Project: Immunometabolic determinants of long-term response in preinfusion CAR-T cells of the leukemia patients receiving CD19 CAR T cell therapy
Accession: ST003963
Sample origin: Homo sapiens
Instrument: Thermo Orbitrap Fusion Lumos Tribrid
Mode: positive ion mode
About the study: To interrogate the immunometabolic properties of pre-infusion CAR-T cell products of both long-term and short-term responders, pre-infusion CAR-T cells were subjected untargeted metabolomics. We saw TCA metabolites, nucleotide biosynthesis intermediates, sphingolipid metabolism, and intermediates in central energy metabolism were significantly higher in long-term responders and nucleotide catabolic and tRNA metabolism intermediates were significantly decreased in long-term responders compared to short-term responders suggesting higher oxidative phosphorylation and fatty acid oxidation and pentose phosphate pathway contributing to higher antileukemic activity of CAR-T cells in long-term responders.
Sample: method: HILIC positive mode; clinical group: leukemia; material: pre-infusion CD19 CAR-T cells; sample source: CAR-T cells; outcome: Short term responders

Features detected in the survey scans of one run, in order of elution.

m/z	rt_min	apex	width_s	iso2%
232.0558	6.40	1.0e6	8	-
214.0451	6.40	9.9e5	9	-
441.1221	6.40	3.7e5	8	-
301.0344	6.40	2.7e5	5	-
419.1402	6.40	2.5e5	8	-
333.9728	6.40	1.2e5	24	-
272.0037	6.40	1.0e5	8	-
374.9919	6.40	1.0e5	8	-
295.0514	6.40	1.0e5	8	-
270.0294	6.40	1.0e5	8	-
290.0144	6.41	4.2e5	10	-
317.0334	6.41	3.2e5	7	-
456.0299	6.41	1.0e5	5	-
83.0603	6.42	6.4e5	4	-
217.1047	6.42	3.9e5	11	-
224.1987	6.42	1.2e5	8	-
173.0784	6.42	9.5e4	21	-
314.0588	6.43	3.0e5	6	-
351.0017	6.43	1.6e5	6	-
344.9846	6.43	1.2e5	6	-
189.1234	6.43	9.6e4	15	-
180.9785	6.44	2.0e5	6	-
244.9541	6.44	1.6e5	5	-
331.9809	6.44	1.2e5	9	-
396.0615	6.44	1.1e5	5	-
499.0807	6.44	1.1e5	8	-
262.9815	6.45	2.6e5	6	-
280.9542	6.45	1.2e5	6	-
131.1178	6.46	6.5e5	9	-
125.1073	6.46	2.9e5	3	-
139.9878	6.46	1.4e5	7	-
128.9535	6.46	1.2e5	5	-
199.0012	6.47	8.4e5	6	38
140.0018	6.47	6.3e5	7	-
115.0865	6.47	6.2e5	7	-
181.0285	6.47	5.2e5	7	-
97.0760	6.47	3.9e5	3	-
158.0125	6.47	1.9e5	6	-
200.0231	6.47	1.4e5	6	-
194.1175	6.47	1.3e5	14	-
305.9885	6.47	1.1e5	2	-
225.2075	6.47	1.1e5	11	-
333.0073	6.47	9.3e4	2	-
167.0485	6.48	4.5e5	7	-
248.0297	6.48	3.5e5	3	-
204.9787	6.48	1.8e5	2	-
235.0052	6.48	1.7e5	2	-
330.0327	6.48	1.6e5	2	-
96.9217	6.48	1.6e5	3	-
157.9746	6.48	1.2e5	7	-
165.0509	6.48	1.1e5	8	-
230.0191	6.48	1.0e5	2	-
202.9692	6.49	7.8e5	3	-
284.9724	6.49	5.2e5	3	-
157.0971	6.49	4.4e5	4	-
213.0231	6.49	3.1e5	3	-
84.9112	6.49	2.3e5	4	-
220.9527	6.49	2.0e5	2	-
182.9969	6.49	1.9e5	3	-
278.9546	6.49	1.5e5	3	-
250.9791	6.50	3.3e5	3	-
120.9662	6.50	3.0e5	3	-
346.0066	6.50	2.3e5	2	-
160.9013	6.50	2.2e5	3	-
382.9492	6.50	2.0e5	2	-
376.9315	6.50	2.0e5	2	-
205.0043	6.50	1.6e5	4	-
296.9281	6.50	1.6e5	3	-
348.9560	6.50	1.5e5	3	-
274.9100	6.50	1.2e5	2	-
398.9233	6.51	7.2e5	3	-
264.0035	6.51	6.5e5	8	-
292.8759	6.51	3.6e5	3	-
302.9445	6.51	2.4e5	2	-
294.8733	6.51	1.8e5	9	-
345.1309	6.51	1.5e5	3	-
189.0524	6.51	1.4e5	9	-
327.1207	6.51	1.0e5	2	-
228.9973	6.52	7.2e5	6	-
375.0984	6.52	7.0e5	7	-
98.0712	6.52	6.0e5	5	-
236.9265	6.52	5.2e5	6	-
446.1356	6.52	4.6e5	2	-
496.9001	6.52	3.9e5	3	-
139.9146	6.52	3.4e5	12	-
402.0982	6.52	2.8e5	3	-
594.8773	6.52	2.6e5	4	-
243.0015	6.52	1.8e5	7	-
473.1355	6.52	1.4e5	2	-
238.9248	6.52	1.2e5	3	-
557.9347	6.52	1.1e5	5	-
230.9954	6.52	1.1e5	6	-
245.9929	6.52	9.4e4	2	-
200.9690	6.52	9.1e4	2	-
198.9708	6.53	4.4e5	8	-
459.9578	6.53	2.0e5	6	-
488.8307	6.53	1.3e5	6	-
484.7945	6.53	1.3e5	7	-
514.8727	6.54	9.8e5	5	17
266.9530	6.54	6.5e5	6	-
361.9807	6.54	5.9e5	5	-
708.8280	6.54	5.6e5	5	70
392.9065	6.54	4.7e5	7	-
364.9298	6.54	3.5e5	6	-
237.8916	6.54	3.1e5	7	-
178.2866	6.54	2.8e5	4	-
335.8687	6.54	2.6e5	6	-
418.8946	6.54	2.3e5	5	-
508.7994	6.54	1.9e5	4	-
166.9507	6.54	1.8e5	5	-
433.8460	6.54	1.7e5	6	-
614.8495	6.54	1.7e5	5	-
122.9245	6.54	1.6e5	5	-
320.9164	6.54	1.6e5	6	-
462.9073	6.54	1.5e5	5	-
394.9046	6.54	1.4e5	8	-
778.7243	6.54	1.1e5	5	-
434.8678	6.55	1.0e6	4	-
114.8928	6.55	9.9e5	6	-
318.8788	6.55	8.5e5	4	-
178.2827	6.55	7.8e5	4	-
140.9363	6.55	6.2e5	5	-
504.8040	6.55	6.1e5	5	-
406.8270	6.55	6.1e5	5	-
602.7810	6.55	6.0e5	4	-
240.1724	6.55	4.3e5	7	-
604.7789	6.55	4.1e5	4	-
165.9303	6.55	3.2e5	6	-
210.8726	6.55	3.1e5	5	-
79.9896	6.55	3.0e5	6	-
334.8830	6.55	2.9e5	4	-
116.8908	6.55	2.8e5	4	-
312.8454	6.55	2.7e5	5	-
220.9017	6.55	2.4e5	5	-
83.2228	6.55	2.4e5	4	-
470.8066	6.55	2.3e5	5	-
514.8329	6.55	2.1e5	4	-
83.2243	6.55	2.0e5	4	-
702.7555	6.55	1.7e5	4	-
236.9014	6.55	1.7e5	4	-
606.7773	6.55	1.5e5	5	-
531.8240	6.55	1.4e5	6	-
268.9513	6.55	1.4e5	7	-
212.8700	6.55	1.4e5	5	-
416.8557	6.55	1.3e5	4	-
77.9263	6.55	1.3e5	4	-
410.8223	6.55	1.2e5	5	-
348.8896	6.55	1.2e5	4	-
178.1227	6.55	1.1e5	40	-
201.0694	6.55	1.1e5	7	-
366.9278	6.55	1.0e5	5	-
361.8847	6.55	1.0e5	5	-
266.0017	6.55	1.0e5	7	-
798.7335	6.55	9.7e4	4	-
506.8016	6.56	5.1e5	5	-
728.7993	6.56	4.7e5	4	-
408.8247	6.56	3.7e5	5	-
320.8771	6.56	2.6e5	4	-
202.0482	6.56	2.4e5	4	-
164.9351	6.56	1.8e5	5	-
700.7575	6.56	1.8e5	5	-
152.9351	6.56	1.6e5	5	-
202.0887	6.56	1.6e5	5	-
192.9665	6.56	1.3e5	7	-
194.9458	6.56	1.3e5	5	-
612.8093	6.56	1.3e5	4	-
568.7831	6.56	1.2e5	2	-
586.8084	6.56	1.1e5	6	-
472.8043	6.56	1.0e5	5	-
363.9790	6.56	1.0e5	6	-
513.8776	6.57	3.1e5	5	-
410.8792	6.57	1.9e5	6	-
666.7606	6.57	1.7e5	5	-
109.9166	6.57	1.4e5	5	-
629.7995	6.57	1.2e5	5	-
486.8375	6.57	1.0e5	5	-
428.7643	6.57	9.0e4	5	-
136.9477	6.58	6.5e5	5	-
290.8838	6.58	4.5e5	7	-
372.8294	6.58	3.8e5	6	-
178.8735	6.58	3.5e5	7	-
374.8272	6.58	1.5e5	6	-
242.9604	6.58	1.3e5	8	-
369.9150	6.58	1.2e5	8	-
490.8835	6.58	1.1e5	7	-
302.9048	6.58	1.1e5	5	-
446.1357	6.59	4.5e5	3	-
233.0092	6.59	2.3e5	4	-
232.8110	6.59	2.1e5	9	-
304.0617	6.59	2.0e5	7	-
225.9703	6.59	1.9e5	7	-
327.1207	6.59	1.2e5	4	-
371.1012	6.59	9.3e4	21	-
195.0530	6.60	9.2e5	4	-
294.9296	6.60	4.0e5	9	-
312.9024	6.60	3.8e5	9	-
242.0790	6.60	3.8e5	3	-
233.0789	6.60	3.7e5	10	-
158.0402	6.60	3.0e5	3	-
365.9205	6.60	1.8e5	9	-
314.8983	6.60	1.7e5	9	-
212.8519	6.60	1.6e5	9	-
274.9098	6.60	1.2e5	4	-
386.8170	6.60	1.1e5	7	-
376.1009	6.60	1.1e5	2	-
300.9465	6.61	6.8e5	4	-
131.1178	6.61	6.7e5	2	-
94.9295	6.61	3.9e5	10	-
345.1309	6.61	1.4e5	4	-
357.1311	6.61	1.1e5	4	-
194.8549	6.62	1.3e5	8	-
150.0584	6.62	1.3e5	12	-
274.9206	6.62	1.2e5	4	-
203.2232	6.62	1.1e5	5	-
202.9692	6.62	3.1e5	7	-
176.1394	6.62	1.4e5	10	-
296.9280	6.62	1.2e5	6	-
196.9524	6.62	1.1e5	5	-
194.1176	6.63	1.7e5	13	-
284.9725	6.63	1.4e5	11	-
119.0896	6.63	1.4e5	18	-
278.9548	6.63	1.1e5	8	-
97.0759	6.65	3.9e5	2	-
160.9013	6.65	2.6e5	7	-
83.0603	6.66	6.9e5	6	-
87.0916	6.66	3.9e5	35	-
104.9922	6.66	2.8e5	4	-
106.0862	6.66	2.1e5	11	-
179.0792	6.66	1.1e5	5	-
282.1197	6.66	9.7e4	4	-
80.1309	6.67	2.1e5	3	-
138.0913	6.68	1.4e5	14	-
144.9275	6.68	1.0e5	10	-
139.1229	6.69	9.2e4	12	-
131.1178	6.70	8.7e5	7	-
97.0759	6.70	4.3e5	6	-
90.0913	6.70	3.2e5	21	-
139.9878	6.70	1.8e5	14	-
115.1229	6.70	9.3e4	19	-
195.1227	6.71	2.3e5	18	-
96.9217	6.71	1.7e5	11	-
248.0297	6.71	1.6e5	10	-
91.0501	6.71	1.3e5	9	-
158.1539	6.71	1.1e5	18	-
200.9967	6.72	3.8e5	13	-
95.0603	6.72	3.3e5	63	-
264.1594	6.72	1.4e5	16	-
199.0012	6.72	9.7e5	13	-
115.0865	6.72	6.5e5	18	-
157.9746	6.72	1.7e5	13	-
165.0509	6.72	1.5e5	13	-
202.0482	6.72	1.4e5	9	-
195.1380	6.72	9.3e4	20	-
98.0712	6.73	3.8e5	2	-
101.0709	6.73	2.8e5	18	-
158.0124	6.73	2.3e5	14	-
200.0231	6.73	1.9e5	15	-
253.0853	6.73	1.1e5	9	-
125.1074	6.74	2.8e5	18	-
145.1336	6.74	2.1e5	23	-
88.0757	6.74	1.3e5	20	-
226.1052	6.74	9.7e4	8	-
114.0913	6.74	9.5e4	19	-
127.1397	6.75	4.7e5	3	-
83.0603	6.76	7.4e5	4	-
122.0812	6.76	5.6e5	13	-
96.0443	6.77	3.1e5	71	-
87.0916	6.78	4.4e5	9	-
113.0709	6.78	2.6e5	115	-
262.9814	6.78	1.2e5	9	-
128.9534	6.78	9.9e4	7	-
131.1178	6.79	9.9e5	7	-
180.9785	6.79	2.1e5	11	-
537.8790	6.79	1.8e5	13	-
328.0897	6.79	1.2e5	6	-
199.9991	6.79	1.0e5	14	-
181.0285	6.80	5.6e5	15	-
107.9667	6.80	1.5e5	11	-
554.9053	6.80	1.2e5	14	-
264.0593	6.80	9.7e4	7	-
140.0018	6.80	7.7e5	15	-
125.1302	6.80	6.6e5	2	-
242.0775	6.80	3.0e5	6	-
152.0473	6.80	2.7e5	17	-
288.0875	6.80	1.3e5	12	-
360.1270	6.80	1.0e5	10	-
72.0443	6.80	9.8e4	18	-
154.0443	6.80	9.7e4	16	-
187.1442	6.81	3.6e5	3	-
123.0804	6.81	1.6e5	19	-
329.1675	6.81	1.5e5	4	-
186.0744	6.82	6.8e5	9	-
430.1618	6.82	4.3e5	10	-
317.2117	6.82	3.0e5	5	-
228.0198	6.82	2.6e5	16	-
210.9931	6.82	1.7e5	17	-
83.0682	6.82	1.4e5	4	-
244.0728	6.82	1.3e5	6	-
162.9069	6.82	1.2e5	10	-
229.0038	6.82	1.0e5	15	-
337.1425	6.82	9.3e4	17	-
81.1279	6.82	9.0e4	5	-
359.1246	6.83	5.6e5	11	-
79.1247	6.83	4.8e5	6	-
252.0197	6.83	3.6e5	16	-
72.0807	6.83	3.0e5	8	-
217.0447	6.83	1.4e5	4	-
142.9481	6.83	9.5e4	11	-
170.0812	6.84	4.4e5	7	-
232.0558	6.84	3.3e5	10	-
214.0451	6.84	2.8e5	10	-
205.0682	6.84	2.3e5	6	-
501.1988	6.84	2.1e5	8	-
317.0334	6.84	1.9e5	6	-
136.0756	6.84	1.8e5	5	-
226.0452	6.84	1.8e5	6	-
247.0939	6.84	1.8e5	10	-
155.0815	6.84	1.4e5	69	-
408.1798	6.84	1.0e5	15	-
295.0958	6.84	1.0e5	5	-
156.1131	6.84	9.1e4	15	-
182.0813	6.85	6.9e5	5	-
98.0712	6.85	3.9e5	3	-
165.0546	6.85	1.3e5	4	-
151.0965	6.85	9.7e4	21	-
290.0144	6.85	9.3e4	9	-
104.0706	6.86	3.2e5	20	-
321.0585	6.86	1.7e5	2	-
102.0549	6.86	9.9e4	19	-
120.0807	6.86	9.8e4	15	-
111.0804	6.86	9.3e4	5	-
274.2741	6.86	9.0e4	16	-
185.9599	6.87	4.1e5	3	-
357.0702	6.87	3.5e5	2	-
210.0737	6.87	3.1e5	4	-
70.0651	6.87	2.6e5	4	-
203.2199	6.87	1.9e5	16	-
335.0883	6.87	1.9e5	2	-
152.0706	6.87	1.7e5	16	-
274.0833	6.87	1.4e5	3	-
248.1493	6.87	1.4e5	4	-
124.0757	6.87	1.3e5	17	-
111.0916	6.87	1.2e5	20	-
300.1291	6.87	1.1e5	3	-
251.1511	6.87	1.0e5	2	-
130.1590	6.88	9.7e5	19	-
316.9826	6.88	9.3e5	2	-
97.0760	6.88	4.5e5	9	-
225.2075	6.88	3.4e5	16	-
452.0808	6.88	2.7e5	2	-
379.0522	6.88	2.6e5	2	-
111.0552	6.88	2.3e5	55	-
201.1234	6.88	2.0e5	21	-
295.0006	6.88	2.0e5	2	-
227.9445	6.88	1.7e5	4	-
159.1128	6.89	9.2e5	63	-
83.0603	6.89	7.0e5	10	-
317.0972	6.89	3.4e5	2	-
307.0312	6.89	1.9e5	2	-
309.9475	6.89	1.9e5	2	-
171.9816	6.89	1.8e5	3	-
329.0054	6.89	1.6e5	19	-
187.2251	6.89	1.3e5	18	-
109.0760	6.89	1.1e5	20	-
242.0377	6.90	9.9e5	2	-
202.9693	6.90	5.2e5	2	-
217.1047	6.90	4.3e5	3	-
399.0998	6.90	2.5e5	2	-
386.1242	6.90	1.8e5	11	-
169.0940	6.90	1.3e5	8	-
164.9300	6.90	1.1e5	2	-
350.0806	6.90	1.1e5	2	-
406.0439	6.91	1.0e6	2	-
366.9756	6.91	8.5e5	3	-
292.9600	6.91	8.1e5	3	-
448.9786	6.91	6.5e5	2	-
226.9881	6.91	5.7e5	2	-
374.9628	6.91	5.5e5	3	-
271.9729	6.91	5.4e5	20	-
128.9535	6.91	4.1e5	2	-
174.0136	6.91	1.7e5	2	-
654.9696	6.93	9.3e5	8	-
284.9932	6.94	1.0e6	8	-
492.9603	6.94	7.9e5	8	-
736.9720	6.94	6.8e5	4	-
666.9880	6.95	7.9e5	2	-
267.8858	6.95	7.9e5	5	-
354.0096	6.95	7.6e5	9	-
270.1181	6.95	7.2e5	7	-
120.9872	6.95	5.2e5	3	-
269.9950	6.96	9.7e5	4	-
172.9798	6.96	7.8e5	10	-
80.9478	6.96	6.3e5	5	-
664.9983	6.97	1.0e6	7	-
108.2524	6.97	7.9e5	8	-
84.5587	6.97	7.5e5	6	-
87.7512	6.97	7.2e5	8	-
747.0008	6.98	8.3e5	6	-
128.7510	6.99	9.1e5	8	-
93.6685	6.99	7.9e5	6	-
